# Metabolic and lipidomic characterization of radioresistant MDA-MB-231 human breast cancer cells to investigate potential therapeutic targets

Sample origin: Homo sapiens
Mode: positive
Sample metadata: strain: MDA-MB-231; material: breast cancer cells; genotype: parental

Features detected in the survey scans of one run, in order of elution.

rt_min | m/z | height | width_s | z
0.99 | 600.8 | 1.6e4 | 7 | -
0.99 | 773.8 | 1.6e4 | 3 | -
0.99 | 820.6 | 2.8e4 | 9 | -
0.99 | 747.0 | 2.0e4 | 1 | -
0.99 | 625.9 | 1.7e4 | 4 | -
0.99 | 782.5 | 3.2e4 | 6 | -
0.99 | 794.3 | 2.2e4 | 5 | 1
0.99 | 508.7 | 2.2e4 | 6 | -
1.00 | 593.7 | 2.1e4 | 9 | -
1.00 | 825.9 | 1.9e4 | 16 | 1
1.00 | 792.5 | 1.7e4 | 4 | -
1.00 | 758.2 | 2.7e4 | 3 | -
1.00 | 820.9 | 2.1e4 | 2 | -
1.00 | 1035.2 | 2.0e4 | 6 | -
1.00 | 1033.4 | 1.9e4 | 3 | -
1.00 | 580.5 | 1.8e4 | 3 | -
1.00 | 1026.5 | 1.8e4 | 1 | -
1.00 | 812.7 | 1.7e4 | 3 | -
1.00 | 616.1 | 1.6e4 | 13 | -
1.00 | 1039.7 | 1.6e4 | 2 | -
1.00 | 811.0 | 1.6e4 | 2 | -
1.00 | 800.1 | 3.1e4 | 3 | -
1.00 | 630.9 | 1.7e4 | 6 | -
1.00 | 577.9 | 1.7e4 | 3 | -
1.00 | 796.6 | 2.0e4 | 7 | -
1.00 | 705.6 | 1.9e4 | 4 | -
1.00 | 985.2 | 1.8e4 | 5 | -
1.00 | 579.4 | 1.7e4 | 2 | -
1.00 | 577.5 | 1.6e4 | 4 | -
1.00 | 640.8 | 1.6e4 | 2 | -
1.00 | 585.1 | 2.0e4 | 7 | -
1.00 | 1072.3 | 1.9e4 | 2 | -
1.00 | 632.9 | 1.7e4 | 4 | -
1.00 | 1038.8 | 1.6e4 | 9 | -
1.00 | 614.7 | 1.6e4 | 1 | -
1.01 | 1043.1 | 2.0e4 | 3 | -
1.01 | 707.6 | 1.8e4 | 5 | -
1.01 | 1097.0 | 1.6e4 | 3 | -
1.01 | 1010.1 | 2.8e4 | 9 | -
1.01 | 752.4 | 1.8e4 | 3 | -
1.01 | 780.5 | 1.7e4 | 3 | -
1.01 | 583.0 | 1.6e4 | 5 | -
1.01 | 782.7 | 2.6e4 | 1 | -
1.01 | 504.6 | 1.9e4 | 6 | -
1.01 | 624.1 | 1.8e4 | 10 | -
1.01 | 1085.4 | 1.8e4 | 1 | -
1.01 | 1009.7 | 2.4e4 | 2 | -
1.01 | 790.1 | 2.4e4 | 5 | -
1.01 | 783.6 | 2.3e4 | 6 | -
1.01 | 623.2 | 2.3e4 | 6 | -
1.01 | 834.9 | 2.1e4 | 9 | -
1.01 | 617.1 | 1.9e4 | 5 | -
1.01 | 790.5 | 1.7e4 | 1 | -
1.01 | 630.8 | 1.6e4 | 2 | -
1.01 | 626.9 | 2.7e4 | 9 | -
1.01 | 562.9 | 2.3e4 | 2 | -
1.01 | 614.1 | 1.7e4 | 9 | -
1.01 | 780.5 | 1.6e4 | 6 | 1
1.02 | 610.1 | 3.0e4 | 1 | -
1.02 | 639.4 | 2.3e4 | 2 | -
1.02 | 734.3 | 2.2e4 | 3 | -
1.02 | 768.6 | 1.9e4 | 1 | -
1.02 | 895.3 | 1.9e4 | 2 | -
1.02 | 590.8 | 1.7e4 | 10 | -
1.02 | 754.6 | 1.6e4 | 2 | -
1.02 | 816.8 | 2.6e4 | 16 | -
1.02 | 766.5 | 1.7e4 | 4 | -
1.02 | 959.8 | 1.6e4 | 2 | -
1.02 | 826.2 | 1.6e4 | 2 | -
1.02 | 718.6 | 2.3e4 | 1 | -
1.02 | 748.5 | 2.2e4 | 6 | -
1.02 | 776.2 | 2.0e4 | 5 | -
1.02 | 814.0 | 2.0e4 | 9 | -
1.02 | 596.1 | 1.9e4 | 4 | -
1.02 | 640.3 | 1.9e4 | 4 | -
1.02 | 850.7 | 1.7e4 | 3 | -
1.02 | 806.4 | 1.7e4 | 9 | -
1.02 | 537.2 | 1.6e4 | 5 | -
1.02 | 610.7 | 3.2e4 | 3 | -
1.02 | 985.5 | 2.0e4 | 2 | -
1.02 | 1071.9 | 1.9e4 | 4 | -
1.03 | 775.2 | 2.2e4 | 5 | -
1.03 | 1169.4 | 2.1e4 | 9 | 1
1.03 | 770.5 | 2.0e4 | 5 | -
1.03 | 798.7 | 1.6e4 | 1 | -
1.03 | 578.6 | 2.8e4 | 4 | -
1.03 | 824.5 | 2.2e4 | 1 | -
1.03 | 782.9 | 2.2e4 | 1 | -
1.03 | 794.4 | 1.8e4 | 6 | -
1.03 | 782.2 | 1.8e4 | 2 | -
1.03 | 835.9 | 1.7e4 | 1 | -
1.03 | 810.6 | 2.3e4 | 3 | -
1.03 | 795.5 | 2.0e4 | 9 | -
1.03 | 1042.3 | 1.9e4 | 4 | -
1.03 | 684.2 | 1.9e4 | 7 | -
1.03 | 822.7 | 1.8e4 | 4 | -
1.03 | 1034.7 | 1.8e4 | 4 | -
1.03 | 1072.3 | 2.0e4 | 10 | -
1.03 | 773.4 | 1.9e4 | 10 | -
1.03 | 1045.9 | 1.8e4 | 1 | -
